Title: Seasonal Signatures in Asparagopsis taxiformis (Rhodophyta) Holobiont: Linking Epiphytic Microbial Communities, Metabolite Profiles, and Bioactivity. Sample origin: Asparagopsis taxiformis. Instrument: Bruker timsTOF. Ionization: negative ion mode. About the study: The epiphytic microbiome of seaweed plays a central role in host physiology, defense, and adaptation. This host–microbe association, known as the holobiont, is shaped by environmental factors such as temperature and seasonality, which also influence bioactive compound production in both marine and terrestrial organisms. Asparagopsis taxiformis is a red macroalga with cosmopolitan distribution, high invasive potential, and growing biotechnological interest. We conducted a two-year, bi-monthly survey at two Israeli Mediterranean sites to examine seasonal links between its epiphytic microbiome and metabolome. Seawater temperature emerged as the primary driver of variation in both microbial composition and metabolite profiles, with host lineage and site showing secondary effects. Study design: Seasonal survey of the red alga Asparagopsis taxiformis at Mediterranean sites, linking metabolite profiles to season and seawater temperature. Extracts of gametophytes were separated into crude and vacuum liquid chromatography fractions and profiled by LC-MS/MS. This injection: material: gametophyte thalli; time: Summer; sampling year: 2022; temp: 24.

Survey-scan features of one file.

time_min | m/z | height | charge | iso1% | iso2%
1.88 | 388.8342 | 1.1e3 | - | - | -
1.91 | 358.8422 | 1.4e3 | - | - | -
1.93 | 354.8462 | 1.3e3 | - | - | -
1.95 | 156.9433 | 2.0e3 | - | - | -
2.02 | 261.8419 | 1.2e3 | - | - | -
2.07 | 116.9505 | 1.2e3 | - | - | -
2.10 | 466.6997 | 1.2e3 | - | - | -
2.12 | 306.8301 | 2.5e3 | - | - | -
2.12 | 304.8321 | 2.5e3 | - | - | -
2.12 | 448.6879 | 2.2e3 | - | - | -
2.15 | 354.8465 | 1.5e3 | - | - | -
2.27 | 408.7581 | 1.3e3 | - | - | -
2.32 | 222.9152 | 3.3e3 | - | - | -
2.41 | 255.2333 | 1.6e3 | - | - | -
2.41 | 234.9764 | 1.5e3 | - | - | -
2.65 | 255.2333 | 1.6e3 | - | - | -
2.68 | 444.6755 | 1.2e3 | - | - | -
2.75 | 288.8877 | 1.3e3 | - | - | -
3.05 | 156.9433 | 1.9e3 | - | - | -
3.08 | 122.9676 | 1.5e3 | - | - | -
3.10 | 348.7384 | 1.6e3 | - | - | -
3.11 | 255.2334 | 1.8e3 | - | - | -
3.20 | 234.9761 | 1.1e3 | - | - | -
3.32 | 328.8797 | 1.8e3 | - | - | -
3.37 | 118.9118 | 1.5e3 | - | - | -
3.51 | 248.8150 | 5.2e3 | - | - | -
3.51 | 250.8127 | 3.9e3 | - | - | -
3.71 | 246.8171 | 2.4e3 | - | - | -
3.75 | 156.9433 | 1.7e3 | - | - | -
3.77 | 394.8508 | 1.5e3 | - | - | -
3.80 | 446.6740 | 1.5e3 | - | - | -
3.82 | 332.8099 | 1.4e3 | - | - | -
3.82 | 428.7494 | 1.3e3 | - | - | -
3.87 | 202.8984 | 1.3e3 | - | - | -
3.89 | 618.5913 | 1.9e3 | - | - | -
3.89 | 334.8972 | 1.4e3 | - | - | -
3.90 | 620.5882 | 2.0e3 | - | - | -
3.90 | 204.8963 | 1.5e3 | - | - | -
3.90 | 330.8113 | 1.5e3 | - | - | -
3.92 | 274.8207 | 4.4e3 | - | - | -
3.94 | 426.7512 | 2.3e3 | - | - | -
3.94 | 272.8233 | 2.1e3 | - | - | -
3.99 | 255.2335 | 1.3e3 | - | - | -
4.04 | 174.9927 | 1.5e3 | - | - | -
4.09 | 374.6888 | 1.5e3 | - | - | -
4.13 | 276.8101 | 5.9e3 | - | - | -
4.13 | 412.7532 | 3.7e3 | - | - | -
4.13 | 139.1129 | 2.0e3 | - | - | -
4.13 | 394.7961 | 1.9e3 | - | - | -
4.13 | 396.7946 | 1.8e3 | - | - | -
4.13 | 294.9043 | 1.4e3 | - | - | -
4.14 | 274.8131 | 2.8e3 | - | - | -
4.14 | 474.7229 | 2.8e3 | - | - | -
4.14 | 346.7568 | 1.1e3 | - | - | -
4.16 | 278.8076 | 4.0e3 | - | - | -
4.16 | 476.7204 | 3.8e3 | - | - | -
4.16 | 478.7187 | 3.1e3 | - | - | -
4.21 | 396.7407 | 3.3e3 | - | - | -
4.21 | 452.7841 | 1.4e3 | - | - | -
4.21 | 179.8447 | 1.2e3 | - | - | -
4.26 | 422.6753 | 4.5e3 | - | - | -
4.26 | 211.1344 | 2.1e3 | - | - | -
4.26 | 450.7855 | 1.8e3 | - | - | -
4.28 | 420.1882 | 2.9e3 | - | - | -
4.28 | 195.0664 | 1.6e3 | - | - | -
4.30 | 416.7494 | 3.7e3 | - | - | -
4.32 | 394.8442 | 1.7e3 | - | - | -
4.32 | 181.8422 | 1.2e3 | - | - | -
4.33 | 396.8392 | 2.4e3 | - | - | -
4.33 | 394.7433 | 2.0e3 | - | - | -
4.35 | 228.8135 | 6.9e3 | - | - | -
4.35 | 528.6661 | 2.2e3 | - | - | -
4.37 | 398.7388 | 1.9e3 | - | - | -
4.37 | 398.8384 | 1.2e3 | - | - | -
4.39 | 526.6675 | 2.6e3 | - | - | -
4.41 | 230.8114 | 6.7e3 | - | - | -
4.43 | 314.8339 | 3.3e3 | - | - | -
4.43 | 444.6581 | 2.9e3 | - | - | -
4.43 | 442.6598 | 2.1e3 | - | - | -
4.43 | 126.9215 | 1.1e3 | - | - | -
4.44 | 332.8424 | 2.5e3 | - | - | -
4.44 | 336.8394 | 2.3e3 | - | - | -
4.46 | 318.8295 | 3.6e3 | - | - | -
4.46 | 448.7548 | 1.4e3 | - | - | -
4.48 | 808.4400 | 4.8e3 | - | - | -
4.48 | 802.4459 | 2.3e3 | - | - | -
4.48 | 526.7850 | 2.2e3 | - | - | -
4.48 | 310.7753 | 2.1e3 | - | - | -
4.50 | 316.8317 | 5.9e3 | - | - | -
4.50 | 332.8424 | 2.5e3 | - | - | -
4.50 | 758.4554 | 2.4e3 | - | - | -
4.50 | 810.4379 | 2.3e3 | - | - | -
4.50 | 446.7556 | 1.6e3 | - | - | -
4.53 | 806.4416 | 6.6e3 | - | - | -
4.53 | 510.5875 | 6.3e3 | - | - | -
4.53 | 804.4436 | 5.9e3 | - | - | -
4.53 | 506.5911 | 3.5e3 | - | - | -
4.53 | 512.5854 | 3.2e3 | - | - | -
4.53 | 402.7649 | 1.8e3 | - | - | -
4.53 | 354.7839 | 1.8e3 | - | - | -
4.53 | 470.6784 | 1.6e3 | - | - | -
4.55 | 508.5893 | 5.9e3 | - | - | -
4.55 | 334.8419 | 3.7e3 | - | - | -
4.55 | 424.6900 | 3.5e3 | - | - | -
4.55 | 286.7390 | 2.3e3 | - | - | -
4.55 | 404.7630 | 2.1e3 | - | - | -
4.55 | 524.7867 | 2.1e3 | - | - | -
4.55 | 352.7855 | 1.7e3 | - | - | -
4.55 | 556.7100 | 1.6e3 | - | - | -
4.55 | 452.7667 | 1.1e3 | - | - | -
4.57 | 438.7307 | 6.6e3 | 1 | 29 | 93
4.57 | 340.7682 | 3.5e3 | - | - | -
4.57 | 437.7336 | 1.6e3 | - | - | -
4.57 | 756.4587 | 1.6e3 | - | - | -
4.57 | 408.7576 | 1.5e3 | - | - | -
4.57 | 568.6104 | 1.4e3 | - | - | -
4.57 | 268.8281 | 1.4e3 | - | - | -
4.57 | 570.6092 | 1.3e3 | - | - | -
4.57 | 346.8063 | 1.2e3 | - | - | -
4.57 | 432.7775 | 1.2e3 | - | - | -
4.57 | 438.7059 | 1.2e3 | - | - | -
4.59 | 338.7702 | 3.4e3 | - | - | -
4.59 | 552.5979 | 3.3e3 | - | - | -
4.59 | 406.7603 | 2.7e3 | - | - | -
4.59 | 442.7273 | 2.4e3 | - | - | -
4.59 | 760.4541 | 2.3e3 | - | - | -
4.59 | 248.9231 | 1.9e3 | - | - | -
4.59 | 506.7765 | 1.7e3 | - | - | -
4.59 | 342.7664 | 1.5e3 | - | - | -
4.59 | 762.4525 | 1.4e3 | - | - | -
4.59 | 558.7099 | 1.1e3 | - | - | -
4.61 | 436.7333 | 2.3e3 | - | - | -
4.61 | 554.5968 | 1.7e3 | - | - | -
4.61 | 336.7724 | 1.2e3 | - | - | -
4.61 | 480.6775 | 1.1e3 | - | - | -
4.62 | 255.2335 | 1.5e3 | - | - | -
4.64 | 444.7579 | 1.4e3 | - | - | -
4.66 | 530.6950 | 3.8e3 | - | - | -
4.66 | 365.7228 | 1.5e3 | - | - | -
4.69 | 257.1400 | 2.7e3 | - | - | -
4.69 | 368.7275 | 2.4e3 | - | - | -
4.69 | 472.7710 | 2.3e3 | - | - | -
4.69 | 181.1238 | 2.0e3 | - | - | -
4.69 | 120.0220 | 1.8e3 | - | - | -
4.71 | 304.8317 | 6.1e3 | - | - | -
4.71 | 306.8295 | 4.5e3 | - | - | -
4.71 | 564.6646 | 2.4e3 | - | - | -
4.71 | 362.7337 | 2.4e3 | - | - | -
4.71 | 474.7685 | 2.3e3 | - | - | -
4.71 | 370.8441 | 2.2e3 | - | - | -
4.71 | 225.1137 | 2.0e3 | - | - | -
4.73 | 366.7296 | 6.5e3 | - | - | -
4.73 | 380.7451 | 5.0e3 | - | - | -
4.73 | 378.7472 | 4.3e3 | - | - | -
4.73 | 302.8338 | 3.9e3 | - | - | -
4.73 | 562.6663 | 3.5e3 | - | - | -
4.73 | 528.6970 | 2.7e3 | - | - | -
4.73 | 532.6932 | 2.7e3 | - | - | -
4.73 | 560.6688 | 2.6e3 | - | - | -
4.73 | 312.7732 | 2.3e3 | - | - | -
4.73 | 382.7433 | 2.0e3 | - | - | -
4.73 | 376.7490 | 2.0e3 | - | - | -
4.73 | 320.8413 | 1.2e3 | - | - | -
4.75 | 520.6751 | 2.3e3 | - | - | -
4.75 | 322.8391 | 2.2e3 | - | - | -
4.75 | 494.7583 | 1.3e3 | - | - | -
4.77 | 370.8599 | 3.5e3 | - | - | -
4.77 | 368.8447 | 3.1e3 | - | - | -
4.77 | 518.6781 | 2.9e3 | - | - | -
4.77 | 368.8612 | 2.2e3 | - | - | -
4.77 | 516.6805 | 2.0e3 | - | - | -
4.77 | 474.6865 | 1.7e3 | - | - | -
4.77 | 534.6933 | 1.2e3 | - | - | -
4.77 | 476.7669 | 1.2e3 | - | - | -
4.80 | 242.1767 | 3.3e3 | - | - | -
4.80 | 372.8575 | 2.1e3 | - | - | -
4.80 | 396.8943 | 2.1e3 | - | - | -
4.80 | 366.8462 | 2.0e3 | - | - | -
4.80 | 258.8440 | 1.8e3 | - | - | -
4.80 | 144.9650 | 1.4e3 | - | - | -
4.82 | 412.6859 | 6.0e3 | - | - | -
4.82 | 394.8962 | 3.6e3 | - | - | -
4.82 | 566.6937 | 3.5e3 | - | - | -
4.82 | 392.8984 | 2.1e3 | - | - | -
4.82 | 151.0401 | 1.7e3 | - | - | -
4.82 | 177.0920 | 1.3e3 | - | - | -
4.84 | 157.1237 | 5.6e3 | - | - | -
4.84 | 508.7911 | 1.7e3 | - | - | -
4.84 | 510.7895 | 1.6e3 | - | - | -
4.86 | 209.1550 | 4.1e3 | - | - | -
4.86 | 253.1449 | 3.7e3 | - | - | -
4.86 | 550.5993 | 3.4e3 | - | - | -
4.86 | 114.8957 | 2.8e3 | - | - | -
4.86 | 392.7622 | 2.1e3 | - | - | -
4.86 | 548.6011 | 1.7e3 | - | - | -
4.86 | 184.8832 | 1.5e3 | - | - | -
4.86 | 226.8738 | 1.3e3 | - | - | -
4.86 | 492.7609 | 1.2e3 | - | - | -
4.88 | 502.6825 | 6.7e3 | - | - | -
4.88 | 410.8546 | 5.9e3 | - | - | -
